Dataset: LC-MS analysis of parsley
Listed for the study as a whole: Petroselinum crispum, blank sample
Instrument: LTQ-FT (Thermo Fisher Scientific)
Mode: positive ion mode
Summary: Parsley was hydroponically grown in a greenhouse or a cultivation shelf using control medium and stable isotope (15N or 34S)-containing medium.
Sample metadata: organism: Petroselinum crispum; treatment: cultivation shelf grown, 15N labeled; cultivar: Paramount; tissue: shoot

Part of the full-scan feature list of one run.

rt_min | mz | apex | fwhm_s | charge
91.66 | 623.379 | 2.0e4 | 15 | -
91.66 | 582.403 | 2.0e4 | 33 | -
91.72 | 599.409 | 1.1e5 | 33 | 1
91.72 | 651.425 | 8.4e4 | 29 | 1
91.72 | 377.102 | 6.8e4 | 26 | -
91.72 | 615.403 | 3.8e4 | 33 | 1
91.72 | 633.414 | 3.6e4 | 28 | 1
91.72 | 673.432 | 3.5e4 | 55 | -
91.72 | 415.059 | 3.1e4 | 22 | -
91.72 | 581.397 | 3.1e4 | 16 | -
91.72 | 529.389 | 2.2e4 | 51 | -
91.80 | 562.953 | 2.8e4 | 154 | -
91.80 | 341.093 | 2.6e4 | 22 | -
91.80 | 561.196 | 2.4e4 | 239 | -
91.80 | 959.673 | 2.1e4 | 44 | -
91.80 | 692.446 | 2.1e4 | 48 | -
91.90 | 282.279 | 7.6e4 | 32 | 1
91.90 | 407.112 | 3.9e4 | 17 | -
91.96 | 670.416 | 2.6e4 | 29 | -
92.03 | 684.431 | 1.3e5 | 28 | 1
92.03 | 295.227 | 4.1e4 | 24 | -
92.03 | 487.341 | 3.6e4 | 22 | -
92.03 | 277.216 | 3.1e4 | 24 | -
92.03 | 505.353 | 2.3e4 | 24 | -
92.07 | 705.360 | 1.3e5 | 28 | 1
92.07 | 689.386 | 8.0e4 | 28 | 1
92.07 | 962.244 | 2.8e4 | 143 | -
92.14 | 649.393 | 3.2e4 | 25 | -
92.27 | 900.531 | 2.5e4 | 19 | -
92.27 | 1025.535 | 2.2e4 | 189 | -
92.40 | 543.179 | 4.1e4 | 22 | -
92.40 | 505.222 | 4.1e4 | 18 | -
92.40 | 522.251 | 4.1e4 | 18 | -
92.40 | 794.550 | 4.1e4 | 29 | 1
92.40 | 759.516 | 2.7e4 | 22 | -
92.40 | 666.603 | 2.1e4 | 80 | -
92.40 | 799.512 | 2.1e4 | 18 | -
92.40 | 702.446 | 2.1e4 | 19 | -
92.40 | 536.265 | 2.1e4 | 18 | -
92.46 | 449.266 | 5.4e4 | 159 | -
92.63 | 745.508 | 3.3e4 | 30 | -
92.69 | 431.256 | 2.5e4 | 103 | -
92.76 | 1082.206 | 4.6e4 | 30 | 3
92.83 | 337.273 | 2.4e4 | 130 | -
92.90 | 745.493 | 2.7e4 | 21 | -
92.95 | 517.717 | 2.9e4 | 75 | -
92.95 | 423.363 | 2.7e4 | 25 | -
93.01 | 726.441 | 5.0e4 | 21 | 1
93.01 | 395.223 | 4.1e4 | 70 | -
93.01 | 962.248 | 2.7e4 | 66 | -
93.01 | 835.630 | 2.7e4 | 52 | -
93.01 | 750.204 | 2.7e4 | 62 | -
93.01 | 1087.876 | 2.6e4 | 29 | 3
93.01 | 812.510 | 2.0e4 | 12 | -
93.06 | 831.420 | 4.6e4 | 34 | 1
93.06 | 747.365 | 3.7e4 | 25 | -
93.06 | 652.159 | 2.9e4 | 125 | -
93.06 | 854.595 | 2.4e4 | 29 | -
93.06 | 875.516 | 2.3e4 | 29 | -
93.11 | 677.024 | 2.2e4 | 119 | -
93.11 | 481.134 | 2.1e4 | 33 | -
93.17 | 751.383 | 3.1e4 | 19 | -
93.17 | 475.378 | 2.0e4 | 26 | -
93.17 | 518.837 | 2.0e4 | 166 | -
93.24 | 833.430 | 2.5e4 | 40 | -
93.24 | 815.439 | 2.4e4 | 33 | -
93.24 | 793.476 | 2.3e4 | 33 | -
93.24 | 711.494 | 2.1e4 | 103 | -
93.44 | 681.360 | 5.9e4 | 27 | -
93.50 | 660.430 | 5.0e4 | 22 | 1
93.50 | 665.386 | 2.5e4 | 22 | -
93.50 | 625.392 | 2.4e4 | 14 | -
93.56 | 485.229 | 3.8e4 | 24 | -
93.56 | 813.420 | 3.0e4 | 32 | -
93.56 | 730.469 | 2.6e4 | 32 | -
93.56 | 792.496 | 2.6e4 | 14 | -
93.56 | 447.273 | 2.5e4 | 22 | -
93.56 | 469.255 | 2.4e4 | 32 | -
93.69 | 372.347 | 2.7e4 | 19 | -
93.69 | 653.532 | 2.3e4 | 325 | -
93.79 | 827.383 | 2.0e5 | 21 | 1
93.79 | 368.424 | 4.3e4 | 37 | -
93.79 | 787.457 | 3.9e4 | 29 | -
93.79 | 766.532 | 3.2e4 | 41 | -
93.88 | 745.499 | 3.6e4 | 48 | -
93.88 | 421.314 | 3.3e4 | 26 | -
93.97 | 599.408 | 1.5e5 | 49 | -
93.97 | 651.425 | 9.5e4 | 40 | 1
93.97 | 565.403 | 7.0e4 | 26 | 1
93.97 | 657.412 | 6.3e4 | 40 | 1
93.97 | 616.404 | 2.8e4 | 53 | -
93.97 | 582.404 | 2.3e4 | 53 | -
94.05 | 673.383 | 5.8e4 | 44 | -
94.05 | 581.397 | 3.2e4 | 56 | -
94.05 | 445.068 | 2.5e4 | 19 | -
94.05 | 561.196 | 2.4e4 | 77 | -
94.12 | 407.111 | 5.2e4 | 19 | -
94.12 | 843.096 | 3.6e4 | 245 | -
94.12 | 743.431 | 3.4e4 | 32 | -
94.12 | 689.382 | 2.6e4 | 32 | -
94.12 | 351.159 | 2.4e4 | 19 | -
94.18 | 264.232 | 3.3e4 | 22 | -
94.23 | 423.273 | 6.3e4 | 22 | -
94.23 | 705.360 | 4.5e4 | 32 | 1
94.23 | 486.343 | 3.2e4 | 18 | -
94.23 | 469.316 | 3.2e4 | 22 | -
94.23 | 745.508 | 3.1e4 | 23 | -
94.23 | 507.271 | 2.9e4 | 18 | -
94.23 | 405.265 | 2.8e4 | 22 | -
94.28 | 684.431 | 5.6e4 | 37 | -
94.35 | 190.050 | 7.9e4 | 27 | -
94.35 | 964.826 | 3.1e4 | 52 | -
94.35 | 481.135 | 2.5e4 | 71 | -
94.42 | 889.384 | 8.4e4 | 21 | 1
94.42 | 517.717 | 3.0e4 | 43 | -
94.42 | 614.741 | 2.9e4 | 327 | -
94.50 | 796.523 | 8.6e4 | 24 | -
94.50 | 817.449 | 6.0e4 | 24 | 1
94.50 | 678.477 | 3.1e4 | 33 | -
94.57 | 826.514 | 4.0e4 | 20 | -
94.64 | 957.695 | 3.0e4 | 20 | -
94.64 | 745.495 | 2.9e4 | 42 | -
94.64 | 711.506 | 2.2e4 | 39 | -
94.64 | 771.439 | 2.2e4 | 33 | -
94.64 | 297.242 | 2.1e4 | 56 | -
94.68 | 678.482 | 3.3e4 | 33 | -
94.68 | 612.646 | 2.6e4 | 123 | -
94.73 | 751.473 | 5.7e4 | 41 | 1
94.73 | 712.457 | 4.5e4 | 37 | 1
94.73 | 1378.870 | 3.6e4 | 24 | -
94.73 | 477.155 | 3.2e4 | 16 | -
94.73 | 716.462 | 2.4e4 | 37 | -
94.78 | 307.226 | 6.6e4 | 41 | 1
94.78 | 217.049 | 3.9e4 | 24 | -
94.78 | 562.953 | 3.8e4 | 164 | -
94.78 | 750.205 | 3.4e4 | 173 | -
94.78 | 519.213 | 3.3e4 | 119 | -
94.78 | 627.388 | 2.5e4 | 37 | -
94.84 | 655.382 | 4.5e4 | 32 | -
94.84 | 269.175 | 4.3e4 | 46 | -
94.84 | 959.679 | 3.2e4 | 93 | -
94.84 | 711.493 | 2.1e4 | 41 | -
94.91 | 308.294 | 2.7e4 | 24 | -
94.91 | 726.487 | 2.3e4 | 37 | -
94.98 | 519.368 | 4.4e4 | 28 | -
94.98 | 614.740 | 3.1e4 | 116 | -
94.98 | 792.528 | 2.2e4 | 32 | -
95.04 | 1105.692 | 3.1e4 | 38 | -
95.04 | 518.464 | 2.0e4 | 108 | -
95.22 | 635.429 | 1.9e5 | 55 | 1
95.22 | 673.386 | 5.8e4 | 33 | 1
95.22 | 657.412 | 3.9e4 | 31 | 1
95.22 | 198.185 | 2.7e4 | 78 | -
95.29 | 611.354 | 4.6e4 | 41 | 1
95.29 | 717.517 | 2.3e4 | 75 | -
95.29 | 762.534 | 2.1e4 | 51 | -
95.42 | 513.359 | 6.0e4 | 18 | -
95.42 | 616.410 | 3.9e4 | 115 | -
95.42 | 1120.614 | 3.0e4 | 127 | -
95.42 | 255.138 | 2.3e4 | 22 | -
95.42 | 377.230 | 2.2e4 | 18 | -
95.48 | 409.177 | 1.6e5 | 26 | 1
95.48 | 531.368 | 1.1e5 | 22 | 1
95.48 | 715.401 | 7.9e4 | 22 | -
95.48 | 763.416 | 7.6e4 | 18 | -
95.48 | 675.408 | 4.8e4 | 26 | -
95.48 | 612.647 | 2.9e4 | 48 | -
95.48 | 747.092 | 2.7e4 | 120 | -
95.48 | 675.751 | 2.5e4 | 122 | -
95.48 | 846.063 | 2.1e4 | 124 | -
95.48 | 561.396 | 2.0e4 | 36 | -
95.53 | 561.196 | 3.5e4 | 72 | -
95.53 | 962.245 | 3.5e4 | 86 | -
95.53 | 287.091 | 3.1e4 | 41 | -
95.59 | 383.258 | 5.5e4 | 27 | -
95.59 | 567.330 | 3.6e4 | 40 | -
95.59 | 745.496 | 3.3e4 | 27 | -
95.59 | 577.365 | 2.6e4 | 34 | -
95.73 | 601.423 | 2.1e5 | 30 | 1
95.73 | 583.414 | 2.0e5 | 30 | 1
95.73 | 565.403 | 6.3e4 | 30 | 1
95.73 | 475.378 | 3.5e4 | 23 | -
95.73 | 492.404 | 3.0e4 | 30 | -
95.73 | 826.516 | 2.8e4 | 33 | -
95.73 | 677.020 | 2.4e4 | 76 | -
95.81 | 1017.633 | 3.5e4 | 23 | -
95.89 | 481.135 | 2.5e4 | 90 | -
95.89 | 581.396 | 2.5e4 | 61 | -
96.03 | 686.446 | 4.1e4 | 64 | -
96.03 | 673.222 | 2.0e4 | 47 | -
96.10 | 707.376 | 3.1e4 | 76 | -
96.10 | 728.531 | 2.2e4 | 43 | -
96.17 | 890.544 | 3.4e4 | 54 | -
96.17 | 535.173 | 3.2e4 | 20 | -
96.23 | 659.404 | 5.1e4 | 44 | -
96.23 | 438.358 | 4.5e4 | 24 | -
96.23 | 831.426 | 2.4e4 | 29 | -
96.23 | 811.512 | 2.0e4 | 51 | -
96.31 | 499.247 | 5.9e4 | 27 | 1
96.31 | 501.358 | 4.8e4 | 35 | 1
96.37 | 703.403 | 1.0e5 | 35 | 1
96.37 | 663.408 | 7.4e4 | 35 | 1
96.37 | 461.290 | 5.0e4 | 27 | -
96.37 | 483.272 | 3.9e4 | 23 | -
96.37 | 297.242 | 2.6e4 | 31 | -
96.37 | 519.369 | 2.5e4 | 27 | -
96.43 | 645.400 | 6.3e4 | 35 | 1
96.43 | 818.453 | 3.5e4 | 21 | -
96.43 | 745.505 | 3.2e4 | 52 | -
96.43 | 612.646 | 2.5e4 | 31 | -
96.43 | 279.232 | 2.0e4 | 35 | -
96.49 | 908.651 | 4.8e4 | 18 | -
96.49 | 801.473 | 3.3e4 | 34 | -
96.49 | 326.212 | 2.7e4 | 19 | -
96.49 | 711.499 | 2.5e4 | 56 | -
96.49 | 1040.644 | 2.4e4 | 32 | -
96.49 | 930.602 | 2.3e4 | 22 | -
96.54 | 929.587 | 5.5e4 | 26 | -
96.54 | 964.828 | 4.0e4 | 143 | -
96.59 | 519.212 | 2.9e4 | 36 | -
96.63 | 423.274 | 2.1e4 | 20 | -
96.68 | 962.233 | 3.4e4 | 32 | -
96.74 | 848.508 | 3.5e4 | 14 | -
96.74 | 812.519 | 3.1e4 | 32 | -
96.79 | 754.473 | 3.6e4 | 32 | -
96.79 | 1017.537 | 2.4e4 | 19 | -
96.79 | 775.397 | 2.2e4 | 39 | -
96.87 | 653.533 | 2.5e4 | 95 | -
96.91 | 839.469 | 1.4e5 | 25 | 1
96.91 | 602.432 | 5.8e4 | 29 | 1
96.91 | 783.510 | 5.4e4 | 22 | -
96.91 | 531.366 | 3.5e4 | 17 | -
96.91 | 1079.209 | 2.4e4 | 24 | -
96.91 | 677.020 | 2.4e4 | 52 | -
96.91 | 675.752 | 2.3e4 | 29 | -
96.91 | 613.691 | 2.0e4 | 73 | -
96.96 | 818.541 | 1.8e5 | 25 | 1
96.96 | 710.447 | 8.8e4 | 17 | -
96.96 | 731.374 | 7.9e4 | 17 | 1
96.96 | 693.418 | 6.1e4 | 15 | -
96.96 | 823.493 | 5.1e4 | 22 | -
96.96 | 585.429 | 3.3e4 | 35 | -
96.96 | 715.404 | 3.1e4 | 17 | -
96.96 | 635.418 | 2.6e4 | 44 | -
97.01 | 1076.873 | 7.4e4 | 35 | 3
97.01 | 614.741 | 3.0e4 | 41 | -
97.08 | 517.717 | 3.6e4 | 190 | -
97.08 | 745.508 | 3.1e4 | 27 | -
97.08 | 565.155 | 2.3e4 | 234 | -
97.08 | 518.838 | 2.2e4 | 95 | -
97.16 | 984.581 | 3.0e4 | 16 | -
97.28 | 841.532 | 9.3e4 | 13 | 1
97.28 | 825.556 | 3.0e4 | 23 | -
97.28 | 665.426 | 2.9e4 | 68 | 1
97.32 | 847.500 | 1.1e5 | 25 | 1
97.32 | 869.480 | 4.6e4 | 22 | -
97.32 | 1124.111 | 3.3e4 | 77 | -
97.32 | 561.196 | 2.7e4 | 27 | -
97.32 | 959.673 | 2.6e4 | 50 | -
97.36 | 885.454 | 1.5e5 | 23 | -
97.36 | 961.506 | 7.6e4 | 19 | 1
97.41 | 940.577 | 8.4e4 | 27 | 1
97.41 | 905.542 | 5.1e4 | 22 | 1
97.45 | 819.463 | 4.4e4 | 42 | -
97.45 | 612.646 | 2.6e4 | 32 | -
97.49 | 573.488 | 2.3e4 | 255 | -
97.55 | 324.289 | 3.7e4 | 40 | -
97.60 | 797.515 | 1.7e5 | 41 | 1
97.60 | 776.570 | 6.3e4 | 25 | -
97.60 | 952.844 | 2.0e4 | 43 | -
97.67 | 327.271 | 1.9e5 | 684 | 1
97.67 | 621.396 | 4.3e4 | 34 | 1
97.73 | 403.233 | 7.3e4 | 20 | 1
97.73 | 369.124 | 5.1e4 | 24 | -
97.73 | 425.214 | 4.2e4 | 20 | -
97.73 | 441.187 | 4.2e4 | 20 | -
97.73 | 653.530 | 2.9e4 | 75 | -
97.73 | 750.203 | 2.8e4 | 31 | -
97.73 | 329.159 | 2.5e4 | 17 | -
97.73 | 840.459 | 2.0e4 | 16 | -
97.79 | 951.847 | 2.7e4 | 98 | -
97.79 | 481.134 | 2.4e4 | 63 | -
97.83 | 817.450 | 1.8e5 | 54 | 1
97.83 | 761.486 | 5.0e4 | 48 | -
97.83 | 483.321 | 4.2e4 | 54 | 1
97.89 | 801.476 | 9.3e4 | 48 | 1
97.89 | 886.457 | 8.9e4 | 27 | 1
97.89 | 869.479 | 2.9e4 | 14 | 1
97.94 | 865.529 | 1.0e5 | 24 | -
97.94 | 732.546 | 8.4e4 | 21 | 1
97.94 | 683.456 | 2.4e4 | 14 | -
97.94 | 1124.115 | 2.4e4 | 40 | -
98.00 | 753.476 | 1.4e5 | 28 | 1
98.00 | 737.499 | 2.8e4 | 17 | -
98.00 | 736.533 | 2.5e4 | 93 | -
98.00 | 1127.635 | 2.3e4 | 17 | -
98.07 | 577.372 | 6.2e4 | 30 | 1
98.07 | 967.418 | 3.2e4 | 228 | -
98.07 | 561.397 | 2.0e4 | 24 | -
98.12 | 325.286 | 3.9e4 | 23 | -
98.12 | 745.497 | 2.6e4 | 105 | -
98.18 | 629.254 | 3.9e4 | 23 | -
98.18 | 843.098 | 3.2e4 | 49 | -
98.18 | 941.576 | 3.1e4 | 30 | -
98.26 | 409.274 | 1.9e5 | 30 | 1
98.26 | 391.264 | 3.4e4 | 23 | -
98.26 | 534.347 | 2.4e4 | 31 | -
98.33 | 721.558 | 5.2e4 | 22 | -
98.38 | 709.449 | 1.6e5 | 29 | 1
98.38 | 688.518 | 8.3e4 | 31 | -
98.38 | 565.405 | 4.4e4 | 38 | 1
98.38 | 962.237 | 3.4e4 | 42 | -
98.38 | 712.452 | 3.3e4 | 35 | -
98.38 | 711.429 | 2.5e4 | 20 | -
98.38 | 547.359 | 2.1e4 | 53 | -
98.44 | 489.228 | 8.6e4 | 20 | 1
98.44 | 527.184 | 8.2e4 | 20 | 1
98.44 | 533.344 | 3.2e4 | 20 | -
98.44 | 506.257 | 2.6e4 | 17 | -
98.44 | 952.853 | 2.6e4 | 67 | -
98.59 | 599.502 | 3.8e4 | 182 | -
98.64 | 636.408 | 2.3e4 | 39 | -
98.69 | 649.456 | 4.1e4 | 17 | -
98.69 | 658.512 | 2.3e4 | 20 | -
98.76 | 721.393 | 1.2e5 | 47 | 1
98.76 | 644.495 | 8.8e4 | 22 | -
98.76 | 635.412 | 6.5e4 | 64 | -
98.76 | 368.316 | 2.9e4 | 51 | -
98.76 | 716.442 | 2.6e4 | 29 | -
98.76 | 627.465 | 2.2e4 | 26 | -
98.76 | 839.167 | 2.2e4 | 94 | -
98.83 | 700.463 | 1.8e5 | 43 | 1
98.83 | 560.321 | 3.0e4 | 372 | -
98.91 | 493.332 | 2.4e4 | 66 | -
98.97 | 962.498 | 5.7e4 | 33 | -
98.97 | 647.420 | 3.7e4 | 23 | -
98.97 | 614.480 | 3.2e4 | 47 | -
98.97 | 777.480 | 2.1e4 | 19 | -
99.06 | 943.516 | 2.0e5 | 33 | 1
99.06 | 739.479 | 6.7e4 | 29 | 1
99.06 | 705.423 | 5.1e4 | 41 | -
99.06 | 631.399 | 4.1e4 | 55 | -
99.06 | 598.399 | 3.6e4 | 61 | -
99.15 | 621.398 | 2.0e5 | 28 | 1
99.15 | 820.557 | 1.7e5 | 28 | 1
99.15 | 841.483 | 7.6e4 | 28 | 1
99.15 | 964.823 | 4.3e4 | 71 | -
99.15 | 785.528 | 4.2e4 | 28 | -
99.15 | 563.388 | 4.1e4 | 70 | -
99.15 | 605.425 | 3.9e4 | 24 | -
99.15 | 503.370 | 3.6e4 | 37 | -
99.15 | 507.346 | 2.6e4 | 54 | -
99.24 | 633.414 | 1.7e5 | 52 | 1
99.24 | 671.370 | 9.4e4 | 48 | 1
99.24 | 597.390 | 4.6e4 | 41 | -
99.24 | 1124.106 | 2.8e4 | 67 | -
99.31 | 655.375 | 2.0e5 | 66 | 1
99.31 | 371.101 | 2.4e4 | 28 | -
99.38 | 639.402 | 1.4e5 | 69 | 1
99.38 | 632.403 | 3.3e4 | 66 | -
99.38 | 299.200 | 2.7e4 | 67 | -
99.38 | 767.485 | 2.1e4 | 44 | -
99.52 | 577.371 | 1.7e5 | 33 | 1
99.52 | 556.442 | 4.5e4 | 20 | -
99.52 | 750.205 | 4.0e4 | 102 | -
99.52 | 561.399 | 3.4e4 | 24 | -
99.52 | 1127.629 | 2.9e4 | 71 | -
99.52 | 283.282 | 2.3e4 | 49 | -
99.61 | 575.433 | 4.9e4 | 35 | -
99.61 | 855.558 | 3.2e4 | 43 | -
99.61 | 644.590 | 2.7e4 | 57 | -
99.61 | 748.641 | 2.7e4 | 47 | -
99.61 | 328.287 | 2.2e4 | 20 | -
99.71 | 815.434 | 1.8e5 | 25 | 1
99.71 | 799.459 | 6.7e4 | 30 | -
99.71 | 905.532 | 5.7e4 | 30 | -
99.71 | 777.479 | 5.1e4 | 21 | -
99.71 | 991.580 | 3.4e4 | 20 | -
99.71 | 614.741 | 3.3e4 | 147 | -
99.71 | 834.614 | 2.5e4 | 39 | -
99.79 | 668.605 | 2.4e4 | 97 | -
99.87 | 533.346 | 1.5e5 | 30 | 1
99.87 | 512.417 | 3.0e4 | 25 | -
99.95 | 820.554 | 4.3e4 | 24 | -
100.11 | 282.279 | 1.2e5 | 68 | -
100.11 | 895.697 | 7.2e4 | 25 | -
100.11 | 611.467 | 5.5e4 | 30 | -
100.11 | 565.403 | 5.2e4 | 40 | -
100.11 | 991.538 | 4.4e4 | 20 | -
100.11 | 685.466 | 3.8e4 | 46 | -
100.11 | 366.241 | 2.1e4 | 20 | -
100.19 | 717.521 | 1.2e5 | 281 | 1
100.19 | 489.318 | 1.2e5 | 15 | -
100.19 | 970.609 | 1.1e5 | 31 | 1
100.19 | 773.520 | 5.3e4 | 26 | -
100.19 | 518.462 | 3.0e4 | 157 | -
100.28 | 720.505 | 1.2e5 | 38 | 1
100.28 | 741.433 | 6.5e4 | 40 | -
100.28 | 328.285 | 5.8e4 | 54 | -
100.28 | 753.360 | 2.3e4 | 58 | -
